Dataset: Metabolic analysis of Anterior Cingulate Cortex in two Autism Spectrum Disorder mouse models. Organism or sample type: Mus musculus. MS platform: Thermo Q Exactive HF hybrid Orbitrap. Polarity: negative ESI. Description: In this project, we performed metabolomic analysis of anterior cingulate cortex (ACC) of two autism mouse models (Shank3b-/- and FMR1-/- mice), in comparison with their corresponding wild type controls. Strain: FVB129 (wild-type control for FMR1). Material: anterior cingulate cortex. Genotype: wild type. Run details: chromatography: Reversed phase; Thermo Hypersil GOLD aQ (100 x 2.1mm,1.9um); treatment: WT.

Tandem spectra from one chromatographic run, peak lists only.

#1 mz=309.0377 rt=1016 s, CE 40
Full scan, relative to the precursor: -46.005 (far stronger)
71.9772|11.81; 133.0097|30.64; 155.1514|12.60; 175.0208|26.93; 177.0158|100.00; 289.0309|21.02; 291.0283|74.71; 302.2995|20.23

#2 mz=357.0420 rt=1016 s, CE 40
302.2955|17.61; 313.0344|60.60; 314.0315|19.47; 357.0427|100.00

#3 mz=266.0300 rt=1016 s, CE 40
132.0133|70.65; 133.0099|100.00; 134.0093|56.49; 135.0054|43.75; 222.0238|35.62

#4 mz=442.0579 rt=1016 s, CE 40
101.1401|59.13; 129.9089|51.71; 302.2968|62.30; 442.0540|100.00

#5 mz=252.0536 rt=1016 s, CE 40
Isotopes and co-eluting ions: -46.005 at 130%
52.7339|91.21; 56.4459|94.04; 71.3860|93.55; 89.2036|100.00

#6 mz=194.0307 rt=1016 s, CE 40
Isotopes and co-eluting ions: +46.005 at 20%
59.0141|81.45; 103.0406|35.08; 130.0174|94.29; 131.0145|100.00; 132.0134|58.84; 174.0251|73.14; 176.0205|34.86

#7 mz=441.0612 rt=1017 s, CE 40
51.6163|26.29; 58.8366|24.93; 81.5260|28.93; 140.5261|25.44; 269.5118|31.69; 281.2452|32.08; 302.3030|91.06; 441.0593|100.00

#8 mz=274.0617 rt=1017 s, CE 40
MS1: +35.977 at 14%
129.0211|80.66; 130.0176|100.00; 131.0137|15.73; 143.0370|35.03; 144.0334|31.62; 230.0551|20.84; 231.0505|27.95; 255.8106|11.61; 256.0516|10.59; 274.0621|65.62

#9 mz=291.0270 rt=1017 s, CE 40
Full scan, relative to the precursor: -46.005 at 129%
102.8788|9.53; 131.0143|32.47; 145.0298|38.94; 149.0253|8.57; 152.1447|11.94; 172.9503|10.59; 245.9858|8.94; 247.0217|14.15; 291.0289|100.00

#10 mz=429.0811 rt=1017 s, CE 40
58.0893|100.00; 155.8159|94.92; 368.3230|84.91; 397.0502|94.58

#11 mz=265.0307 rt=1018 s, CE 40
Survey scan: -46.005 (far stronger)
131.0141|25.71; 132.0134|5.41; 133.0095|100.00; 134.0088|2.33; 221.0235|25.22; 245.0240|2.66; 247.0209|9.78; 265.0322|31.49

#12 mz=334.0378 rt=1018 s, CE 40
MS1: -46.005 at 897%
90.0187|32.47; 140.8468|29.86; 177.8389|31.05; 290.0340|45.04; 302.2817|40.43; 314.0279|61.47; 316.0254|33.06; 334.0381|100.00

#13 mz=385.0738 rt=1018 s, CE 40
59.0140|100.00; 89.0402|27.81; 235.9768|29.08; 298.7542|29.08; 318.0928|29.42; 371.0577|28.61; 374.3330|29.96; 377.6882|33.69; 385.0733|64.89

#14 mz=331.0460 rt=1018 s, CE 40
101.1389|11.15; 287.0389|34.03; 288.0338|11.87; 295.0915|8.18; 313.0356|74.32; 314.0321|15.11; 331.0453|100.00

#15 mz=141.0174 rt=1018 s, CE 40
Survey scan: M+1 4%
52.4929|2.59; 59.0140|100.00; 65.2172|2.54; 74.7203|2.59; 89.3533|2.54

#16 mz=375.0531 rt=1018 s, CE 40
51.9834|57.71; 89.1268|61.57; 266.0621|61.33; 357.0447|100.00

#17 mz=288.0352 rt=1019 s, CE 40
228.7661|2.24; 244.0285|5.42; 288.0356|100.00

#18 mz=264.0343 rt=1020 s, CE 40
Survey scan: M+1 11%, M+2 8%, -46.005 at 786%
130.0178|17.87; 131.0034|3.14; 131.0140|23.45; 132.0130|89.60; 133.0095|100.00; 220.0271|31.81; 221.0232|9.06; 244.0293|6.16; 246.0244|16.82; 264.0352|46.41

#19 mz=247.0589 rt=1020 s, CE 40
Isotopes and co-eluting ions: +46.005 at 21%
115.0211|100.00; 130.1700|12.88; 142.9254|20.58; 203.0354|16.65; 204.0665|13.75; 247.0625|90.82

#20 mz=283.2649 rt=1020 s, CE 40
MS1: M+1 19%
283.1687|0.91; 283.2649|100.00; 283.3032|0.83; 283.3422|1.61
